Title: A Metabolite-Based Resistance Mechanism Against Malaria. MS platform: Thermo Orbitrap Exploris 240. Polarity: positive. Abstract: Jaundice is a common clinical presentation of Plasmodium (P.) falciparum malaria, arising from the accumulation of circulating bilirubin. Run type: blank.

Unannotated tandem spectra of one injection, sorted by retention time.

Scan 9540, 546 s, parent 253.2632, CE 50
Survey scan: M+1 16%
{"mz": [75.0779,101.8984,109.9751,141.8494,253.2649],
 "height": [28,30,30,30,100]}

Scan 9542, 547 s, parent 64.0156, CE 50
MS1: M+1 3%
{"mz": [42.9595,56.4767,60.9636],
 "height": [85,99,100]}

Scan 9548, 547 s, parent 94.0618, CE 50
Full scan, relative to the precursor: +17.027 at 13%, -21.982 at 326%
{"mz": [47.0532,74.6406,94.0651],
 "height": [100,23,61]}

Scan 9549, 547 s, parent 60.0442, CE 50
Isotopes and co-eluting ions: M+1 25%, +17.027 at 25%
{"mz": [40.1366,42.0337,43.0178,55.4930,60.0443],
 "height": [1,2,36,1,100]}

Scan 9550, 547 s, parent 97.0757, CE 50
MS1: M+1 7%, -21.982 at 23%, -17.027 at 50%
{"mz": [72.2209,97.0759],
 "height": [8,100]}

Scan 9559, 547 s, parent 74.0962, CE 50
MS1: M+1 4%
{"mz": [46.0650,74.0963],
 "height": [11,100]}

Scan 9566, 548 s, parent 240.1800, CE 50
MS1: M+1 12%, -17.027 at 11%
{"mz": [55.4182,59.8594,60.8849],
 "height": [100,90,82]}

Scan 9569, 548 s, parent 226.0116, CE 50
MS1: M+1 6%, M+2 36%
{"mz": [77.0177,83.0653,204.3834],
 "height": [84,100,98]}

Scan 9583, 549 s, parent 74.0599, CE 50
{"mz": [46.0650,74.0600],
 "height": [100,9]}

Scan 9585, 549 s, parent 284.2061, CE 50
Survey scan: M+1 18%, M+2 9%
{"mz": [50.5857,57.3702,80.1250,108.6813,175.9341,184.3716,230.6900,242.0406],
 "height": [82,87,93,90,93,80,100,91]}

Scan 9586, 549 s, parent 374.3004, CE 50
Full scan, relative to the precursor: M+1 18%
{"mz": [54.4577,72.3049,87.6818,95.0086,99.8693,109.6394,112.8633],
 "height": [91,95,99,100,88,85,87]}

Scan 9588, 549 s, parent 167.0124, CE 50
{"mz": [42.6014,83.9454,84.9596],
 "height": [49,44,100]}

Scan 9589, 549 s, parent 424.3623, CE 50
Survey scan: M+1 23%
{"mz": [50.9938,58.4480,73.3847,76.3194,392.3960,393.9141],
 "height": [100,66,85,89,77,71]}

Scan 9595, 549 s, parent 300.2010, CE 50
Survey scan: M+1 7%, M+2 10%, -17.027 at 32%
{"mz": [71.9183,85.5235,168.2813,278.7651],
 "height": [84,99,100,89]}

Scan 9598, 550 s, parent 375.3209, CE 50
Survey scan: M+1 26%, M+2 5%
{"mz": [93.5874,105.2061,125.5426],
 "height": [81,100,93]}

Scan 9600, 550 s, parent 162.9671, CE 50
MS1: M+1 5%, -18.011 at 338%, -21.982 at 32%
{"mz": [66.7039,122.2450,155.1132],
 "height": [100,95,93]}

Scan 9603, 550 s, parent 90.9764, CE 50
{"mz": [46.0829,54.0202,86.4791],
 "height": [73,100,84]}

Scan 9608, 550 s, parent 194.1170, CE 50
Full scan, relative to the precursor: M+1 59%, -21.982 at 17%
{"mz": [58.0649,107.0491,135.0438,194.1172],
 "height": [35,21,100,86]}

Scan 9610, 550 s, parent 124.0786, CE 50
{"mz": [59.0594,77.0701,106.0682,124.0768],
 "height": [79,100,24,11]}

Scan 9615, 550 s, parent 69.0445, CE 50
{"mz": [44.1515,69.0447],
 "height": [9,100]}

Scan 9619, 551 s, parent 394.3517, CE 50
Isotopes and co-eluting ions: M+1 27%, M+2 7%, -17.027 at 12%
{"mz": [95.1479,149.9410,152.1505,323.2602],
 "height": [79,100,93,91]}

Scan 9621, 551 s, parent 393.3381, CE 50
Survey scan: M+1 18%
{"mz": [74.8227,77.8644,218.1571,318.6066,322.2520],
 "height": [27,24,23,23,100]}

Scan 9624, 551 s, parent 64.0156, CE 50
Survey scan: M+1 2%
{"mz": [53.3672,54.7881,58.3246],
 "height": [95,95,100]}

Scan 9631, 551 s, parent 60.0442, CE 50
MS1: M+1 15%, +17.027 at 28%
{"mz": [42.0336,43.0177,48.8400,58.5090,60.0443],
 "height": [2,37,1,1,100]}

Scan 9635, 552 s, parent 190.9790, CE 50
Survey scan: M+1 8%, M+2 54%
{"mz": [50.7511,51.0914,61.4162,115.4975],
 "height": [72,91,100,75]}

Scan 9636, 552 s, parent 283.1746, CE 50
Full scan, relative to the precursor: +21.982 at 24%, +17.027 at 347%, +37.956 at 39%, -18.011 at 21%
{"mz": [70.1015,89.0599,93.0790,255.8420],
 "height": [84,100,81,83]}

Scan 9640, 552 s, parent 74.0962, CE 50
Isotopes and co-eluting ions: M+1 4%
{"mz": [46.0650,74.0963],
 "height": [10,100]}

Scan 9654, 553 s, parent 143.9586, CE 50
{"mz": [41.1768,72.0807,131.9980],
 "height": [14,100,16]}

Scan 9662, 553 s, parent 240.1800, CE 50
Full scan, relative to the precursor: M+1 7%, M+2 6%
{"mz": [53.2885,79.1044,91.0152,94.7451,114.5896,134.7686,177.7159,221.4081],
 "height": [86,75,85,82,74,100,77,83]}

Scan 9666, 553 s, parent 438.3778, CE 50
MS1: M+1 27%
{"mz": [105.6074,115.3472,121.6054,143.0870,240.3582,261.0238],
 "height": [92,92,74,100,84,98]}

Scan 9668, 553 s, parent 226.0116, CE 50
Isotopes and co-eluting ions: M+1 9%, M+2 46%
{"mz": [60.5623,66.6765,160.9264],
 "height": [66,70,100]}

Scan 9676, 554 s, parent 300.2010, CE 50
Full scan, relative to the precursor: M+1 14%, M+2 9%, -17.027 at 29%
{"mz": [50.5869,50.9990,51.2551,53.4427,61.5923,68.1443,87.5627,88.1454,128.2563],
 "height": [83,78,82,86,85,100,76,87,85]}

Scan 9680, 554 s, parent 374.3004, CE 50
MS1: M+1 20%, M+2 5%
{"mz": [57.3239,60.4886,65.6776,92.9593,166.2559],
 "height": [100,87,75,74,81]}

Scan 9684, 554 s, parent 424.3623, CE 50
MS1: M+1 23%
{"mz": [52.8820,52.9731,53.6284,72.7647,75.6077,80.4775,81.2823,81.5485,91.4867,94.3321,251.9239,382.1333],
 "height": [83,90,85,84,91,81,88,100,93,83,88,97]}

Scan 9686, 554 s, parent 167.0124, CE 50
{"mz": [84.9597,95.0531,115.1391],
 "height": [100,75,74]}

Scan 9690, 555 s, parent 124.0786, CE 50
{"mz": [59.0594,77.0700,83.0601,106.0685,124.0771],
 "height": [71,100,23,32,24]}

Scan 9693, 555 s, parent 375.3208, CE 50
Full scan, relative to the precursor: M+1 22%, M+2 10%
{"mz": [83.4391,124.9251,221.6892,267.9453],
 "height": [98,97,99,100]}

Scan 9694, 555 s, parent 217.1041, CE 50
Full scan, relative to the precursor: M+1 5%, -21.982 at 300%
{"mz": [76.7703,95.6282,139.9067,217.1050],
 "height": [41,43,35,100]}

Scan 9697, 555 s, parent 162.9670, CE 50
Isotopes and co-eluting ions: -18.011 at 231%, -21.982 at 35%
{"mz": [44.8805,58.6666,101.2323,105.9455,127.5759],
 "height": [100,85,82,88,82]}

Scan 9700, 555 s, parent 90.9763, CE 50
{"mz": [158.6982,631.1452],
 "height": [94,100]}

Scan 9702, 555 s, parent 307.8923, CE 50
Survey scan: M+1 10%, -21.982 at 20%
{"mz": [80.3323,90.9767,295.7305],
 "height": [80,89,100]}

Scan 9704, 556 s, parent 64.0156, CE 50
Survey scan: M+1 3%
{"mz": [45.9965,60.2738],
 "height": [100,77]}

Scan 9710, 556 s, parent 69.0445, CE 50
{"mz": [57.5200,58.7029,65.3466,69.0447],
 "height": [10,11,9,100]}

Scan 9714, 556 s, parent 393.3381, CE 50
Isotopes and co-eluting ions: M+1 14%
{"mz": [62.0105,112.1371,137.9360,322.2518],
 "height": [17,23,23,100]}

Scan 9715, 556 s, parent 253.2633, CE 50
{"mz": [63.0900,84.9379,160.8731,253.2644],
 "height": [35,33,32,100]}

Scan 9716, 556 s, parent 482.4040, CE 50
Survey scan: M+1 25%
{"mz": [66.7804,67.6292,89.0599,127.3891,151.6815],
 "height": [89,87,94,97,100]}

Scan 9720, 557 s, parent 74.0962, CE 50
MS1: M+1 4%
{"mz": [46.0650,74.0963],
 "height": [11,100]}

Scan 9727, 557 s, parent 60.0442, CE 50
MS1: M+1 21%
{"mz": [42.0337,43.0177,60.0443],
 "height": [3,35,100]}

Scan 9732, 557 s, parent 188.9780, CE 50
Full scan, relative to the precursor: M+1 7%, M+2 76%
{"mz": [47.3729,52.5920,58.2166,70.3402,93.3351],
 "height": [88,78,84,100,85]}

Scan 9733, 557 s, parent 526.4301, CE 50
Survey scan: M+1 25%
{"mz": [63.0246,89.0599,146.0531,499.3754],
 "height": [64,100,62,67]}

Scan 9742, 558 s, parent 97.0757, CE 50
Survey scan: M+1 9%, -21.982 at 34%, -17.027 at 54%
{"mz": [70.0650,97.0759],
 "height": [13,100]}

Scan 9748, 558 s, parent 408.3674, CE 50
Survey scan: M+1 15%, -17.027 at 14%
{"mz": [55.5162,67.7405,71.5684,91.2806,145.9724,183.2075,254.0635,393.5577],
 "height": [75,74,78,79,100,73,74,75]}

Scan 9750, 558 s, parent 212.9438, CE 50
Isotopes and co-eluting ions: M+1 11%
{"mz": [63.7765,63.8052,68.3157,72.1914,91.6534,94.9688,102.0602,104.6887,153.5483],
 "height": [68,67,64,71,65,81,100,73,85]}

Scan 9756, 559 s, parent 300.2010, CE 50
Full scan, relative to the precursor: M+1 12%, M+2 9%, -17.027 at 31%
{"mz": [62.9544,74.6482,88.3308,116.4037,130.9177,231.5631,242.5915,246.6432,262.6155],
 "height": [87,75,100,93,100,83,92,86,81]}

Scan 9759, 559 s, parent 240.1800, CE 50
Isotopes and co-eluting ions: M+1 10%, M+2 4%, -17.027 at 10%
{"mz": [65.8864,72.6866,76.4282,90.1531,125.1600,162.3770,172.5532,218.6676],
 "height": [74,79,73,74,77,77,71,100]}

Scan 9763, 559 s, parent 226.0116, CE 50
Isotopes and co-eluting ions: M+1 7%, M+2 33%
{"mz": [65.5362,170.4876],
 "height": [100,83]}

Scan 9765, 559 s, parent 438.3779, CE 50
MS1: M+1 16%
{"mz": [59.7766,82.3480,176.0883,414.2035],
 "height": [99,100,91,97]}

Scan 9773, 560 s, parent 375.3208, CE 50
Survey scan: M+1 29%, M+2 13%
{"mz": [54.2297,54.5311,61.7762,75.6161,164.8572,291.3215],
 "height": [80,89,92,100,85,90]}

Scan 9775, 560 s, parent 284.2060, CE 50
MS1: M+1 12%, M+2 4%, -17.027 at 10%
{"mz": [70.8686,172.0427,255.5556],
 "height": [74,69,100]}

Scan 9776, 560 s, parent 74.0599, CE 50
{"mz": [46.0650,74.0600],
 "height": [100,6]}
